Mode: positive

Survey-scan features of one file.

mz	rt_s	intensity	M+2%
143.962	958	6.6e1	-
566.574	960	8.8e1	-
250.183	961	1.1e2	-
228.199	961	7.8e1	-
293.288	962	2.9e2	-
619.616	962	1.9e2	-
312.319	962	1.7e2	-
594.600	962	9.2e1	-
606.598	962	8.2e1	-
311.311	963	1.2e3	-
310.736	963	2.5e2	-
310.815	963	1.7e2	-
620.624	963	1.5e2	-
367.287	963	7.7e1	-
592.585	963	9.2e1	-
622.627	966	8.7e1	-
604.587	966	7.9e1	-
580.592	966	8.8e1	-
552.556	966	8.7e1	-
606.607	966	7.5e1	-
578.572	967	8.7e1	-
144.985	969	8.5e1	-
566.573	969	8.4e1	-
590.569	971	7.7e1	-
582.599	971	7.7e1	-
337.333	971	5.5e2	-
319.302	972	4.7e2	-
338.345	972	1.2e2	-
290.214	972	1.0e2	-
636.639	972	7.8e1	-
552.550	972	7.1e1	-
580.583	973	9.3e1	-
568.586	973	7.3e1	-
566.568	974	8.9e1	-
606.599	976	8.6e1	-
554.574	977	6.6e1	-
608.613	977	8.4e1	-
144.984	977	7.8e1	-
592.579	981	7.9e1	-
622.634	981	8.3e1	-
636.647	981	7.5e1	-
144.985	983	8.7e1	-
568.579	983	6.7e1	-
620.612	984	7.4e1	-
634.629	988	7.3e1	-
608.621	989	7.3e1	-
564.550	990	7.1e1	-
101.072	991	1.7e2	-
648.644	991	7.3e1	-
620.621	992	8.2e1	-
324.331	992	2.6e2	-
578.568	994	8.4e1	-
610.195	994	6.8e1	-
622.627	996	7.1e1	-
592.580	996	7.3e1	-
576.548	996	7.0e1	-
582.598	996	6.7e1	-
620.608	999	6.9e1	-
634.625	999	6.9e1	-
391.286	1000	7.5e2	-
279.164	1000	9.6e1	-
429.254	1000	7.3e1	-
413.268	1001	1.1e3	-
803.555	1001	2.8e2	-
149.024	1001	2.1e2	-
436.349	1001	7.9e1	-
580.590	1001	7.8e1	-
371.312	1002	7.8e1	-
393.302	1002	3.1e2	-
632.610	1003	6.6e1	-
144.987	1004	7.1e1	-
620.618	1006	7.8e1	-
564.550	1007	7.5e1	-
578.572	1008	7.0e1	-
622.627	1008	7.8e1	-
580.579	1009	8.6e1	-
566.565	1011	7.7e1	-
618.602	1011	7.1e1	-
536.169	1012	1.9e2	-
538.176	1012	8.0e1	-
624.644	1012	6.8e1	-
580.587	1014	7.4e1	-
582.598	1014	7.0e1	-
606.598	1015	8.1e1	-
632.610	1016	8.1e1	-
604.582	1016	7.2e1	-
618.592	1017	7.3e1	-
250.180	1019	2.7e2	-
303.307	1020	1.3e2	-
340.367	1020	2.9e2	-
284.189	1020	9.5e1	-
676.684	1021	3.2e3	5
339.327	1021	2.5e3	-
338.774	1021	2.1e3	-
321.314	1021	9.6e2	-
406.329	1021	7.7e2	-
338.618	1021	5.5e2	-
339.870	1021	3.5e2	-
322.322	1021	2.7e2	-
266.175	1021	2.6e2	-
407.338	1021	1.9e2	-
374.310	1021	1.3e2	-
392.319	1021	7.1e1	-
228.198	1021	2.7e2	-
697.666	1021	1.7e2	-
360.332	1021	1.2e2	-
339.654	1021	6.6e1	-
312.327	1022	5.3e2	-
596.620	1022	6.7e1	-
566.570	1024	9.1e1	-
660.652	1024	7.2e1	-
632.604	1024	9.2e1	-
646.626	1024	8.5e1	-
664.655	1024	7.1e1	-
596.611	1025	8.6e1	-
648.647	1025	8.3e1	-
658.631	1025	7.1e1	-
630.592	1025	6.6e1	-
590.567	1025	7.8e1	-
605.579	1025	7.3e1	-
638.655	1025	6.9e1	-
634.629	1026	1.0e2	-
564.551	1026	8.7e1	-
662.657	1026	8.2e1	-
538.540	1026	7.2e1	-
579.571	1026	7.1e1	-
604.582	1026	1.0e2	-
552.547	1026	8.8e1	-
582.602	1026	8.3e1	-
658.619	1026	7.2e1	-
582.592	1027	8.2e1	-
676.673	1027	7.5e1	-
636.636	1027	1.0e2	-
660.638	1027	8.1e1	-
624.627	1027	7.5e1	-
644.618	1027	6.6e1	-
608.613	1028	1.2e2	-
590.575	1028	8.1e1	-
579.559	1028	7.2e1	-
419.326	1028	7.3e1	-
606.602	1029	1.2e2	-
602.566	1029	7.8e1	-
616.582	1029	7.2e1	-
674.655	1029	6.8e1	-
595.593	1029	6.7e1	-
620.612	1030	1.0e2	-
632.615	1030	9.1e1	-
663.462	1031	4.4e2	-
742.505	1031	2.1e2	19
736.556	1031	1.0e2	-
636.652	1031	9.1e1	-
750.529	1031	1.3e3	15
764.540	1031	7.4e2	-
708.518	1031	6.9e2	16
685.444	1031	5.6e2	14
763.525	1031	4.3e2	-
694.507	1031	3.4e2	15
747.533	1031	1.4e2	-
710.534	1031	1.1e2	-
680.492	1031	1.0e2	-
576.552	1032	7.5e1	-
665.483	1032	6.6e1	-
526.528	1032	6.6e1	-
441.311	1032	6.6e1	-
578.566	1033	9.9e1	-
568.577	1033	8.1e1	-
660.645	1034	8.2e1	-
632.609	1035	9.3e1	-
576.544	1035	7.4e1	-
603.562	1035	6.8e1	-
678.666	1036	7.0e1	-
652.669	1037	7.7e1	-
568.586	1037	7.4e1	-
630.595	1037	7.1e1	-
594.599	1038	1.2e2	-
592.582	1038	1.2e2	-
609.613	1038	7.0e1	-
620.616	1038	1.1e2	-
607.602	1038	7.0e1	-
144.985	1039	8.1e1	-
619.597	1039	7.6e1	-
591.567	1039	6.9e1	-
617.578	1039	6.7e1	-
576.553	1040	8.6e1	-
690.678	1040	7.5e1	-
638.656	1040	6.9e1	-
674.662	1040	6.7e1	-
554.564	1040	7.7e1	-
616.579	1040	6.8e1	-
608.615	1041	1.1e2	-
638.647	1041	7.7e1	-
636.641	1042	1.0e2	-
650.653	1042	9.4e1	-
751.532	1042	7.0e1	-
666.677	1042	6.8e1	-
562.534	1042	7.3e1	-
635.625	1042	6.9e1	-
595.597	1043	7.0e1	-
620.613	1044	1.1e2	-
566.567	1044	9.5e1	-
688.666	1044	7.2e1	-
352.361	1044	9.1e1	-
590.566	1044	8.5e1	-
674.653	1044	6.9e1	-
540.545	1045	7.2e1	-
609.614	1045	6.9e1	-
606.600	1045	1.2e2	-
618.597	1046	1.0e2	-
610.624	1046	9.5e1	-
662.656	1046	8.4e1	-
622.633	1047	1.1e2	-
632.617	1047	9.1e1	-
596.620	1047	6.8e1	-
608.605	1047	1.1e2	-
588.546	1047	7.8e1	-
592.578	1048	1.0e2	-
552.550	1048	9.0e1	-
664.676	1048	8.0e1	-
676.666	1048	7.7e1	-
576.554	1048	7.6e1	-
591.557	1048	7.0e1	-
648.642	1049	9.4e1	-
619.595	1049	6.9e1	-
660.644	1049	8.6e1	-
644.607	1049	7.7e1	-
609.604	1050	7.1e1	-
594.601	1050	1.2e2	-
580.583	1051	1.1e2	-
564.550	1052	8.0e1	-
144.987	1052	7.8e1	-
608.614	1052	1.0e2	-
566.568	1052	9.4e1	-
610.619	1053	8.9e1	-
617.584	1053	6.6e1	-
596.614	1053	8.2e1	-
201.232	1054	8.8e1	-
171.185	1055	3.5e2	-
100.113	1055	1.7e2	-
146.981	1056	1.9e2	-
576.547	1056	7.4e1	-
630.599	1056	7.3e1	-
636.638	1056	1.0e2	-
660.633	1056	7.9e1	-
588.548	1057	7.2e1	-
467.107	1057	6.5e2	32
226.957	1057	1.1e2	-
690.668	1058	6.7e1	-
265.966	1058	7.4e1	-
660.641	1059	8.1e1	-
592.584	1060	9.9e1	-
604.576	1060	8.9e1	-
610.633	1060	8.2e1	-
662.651	1060	8.0e1	-
562.526	1060	6.7e1	-
582.597	1061	8.6e1	-
674.648	1061	8.2e1	-
616.586	1061	7.1e1	-
632.604	1062	9.5e1	-
630.596	1062	6.7e1	-
646.627	1062	9.1e1	-
605.577	1062	7.8e1	-
552.556	1062	7.6e1	-
688.673	1062	6.7e1	-
678.681	1063	7.6e1	-
568.579	1063	7.6e1	-
690.701	1063	7.4e1	-
635.625	1063	6.8e1	-
606.597	1064	1.1e2	-
622.631	1064	1.1e2	-
540.548	1064	7.8e1	-
607.596	1064	7.4e1	-
631.588	1064	6.7e1	-
618.596	1065	9.6e1	-
676.663	1065	8.0e1	-
595.593	1065	7.5e1	-
596.605	1065	9.3e1	-
538.538	1065	8.0e1	-
576.549	1065	7.9e1	-
604.585	1066	9.2e1	-
610.624	1066	9.2e1	-
603.562	1066	7.2e1	-
634.633	1066	9.9e1	-
662.664	1066	7.9e1	-
550.535	1066	7.7e1	-
621.604	1066	7.3e1	-
607.606	1066	7.2e1	-
672.628	1066	6.7e1	-
566.564	1067	9.1e1	-
619.589	1067	7.7e1	-
582.588	1067	7.5e1	-
144.982	1068	4.5e2	53
103.958	1068	1.7e2	-
664.674	1068	8.9e1	-
490.821	1069	9.2e2	-
453.790	1069	7.9e2	-
494.819	1069	4.7e2	-
486.831	1069	2.0e2	-
450.798	1069	1.5e2	-
115.968	1069	1.6e2	-
102.510	1069	9.7e1	-
138.979	1070	6.6e1	-
243.888	1070	1.8e2	-
282.914	1070	1.2e2	-
165.987	1070	6.9e1	-
242.889	1073	1.2e2	-
213.892	1073	1.0e2	-
254.920	1073	7.1e1	-
353.840	1073	6.7e1	-
172.961	1074	1.3e2	-
131.933	1074	1.0e2	-
131.935	1074	8.7e1	-
111.983	1075	1.1e2	-
158.962	1076	4.8e2	-
128.954	1076	2.0e2	-
182.981	1077	1.9e2	-
154.993	1077	1.9e2	-
111.979	1077	1.4e2	-
182.985	1078	2.2e2	-
110.019	1079	2.1e2	-
139.969	1079	8.7e1	-
130.968	1080	2.8e2	-
408.793	1080	9.4e1	-
453.794	1080	7.6e1	-
159.971	1081	9.1e1	-
113.962	1083	6.4e2	-
363.796	1083	7.2e1	-
141.957	1083	6.9e2	-
258.890	1083	1.9e2	-
139.965	1083	7.3e1	-
114.969	1084	8.4e1	-
142.964	1085	8.0e1	-
287.894	1086	1.3e2	-
408.792	1086	8.5e1	-
111.973	1087	8.8e1	-
246.867	1089	2.1e2	-
139.967	1090	8.6e1	-
142.966	1091	8.0e1	-
158.964	1107	1.1e2	-
118.945	1118	8.1e1	-
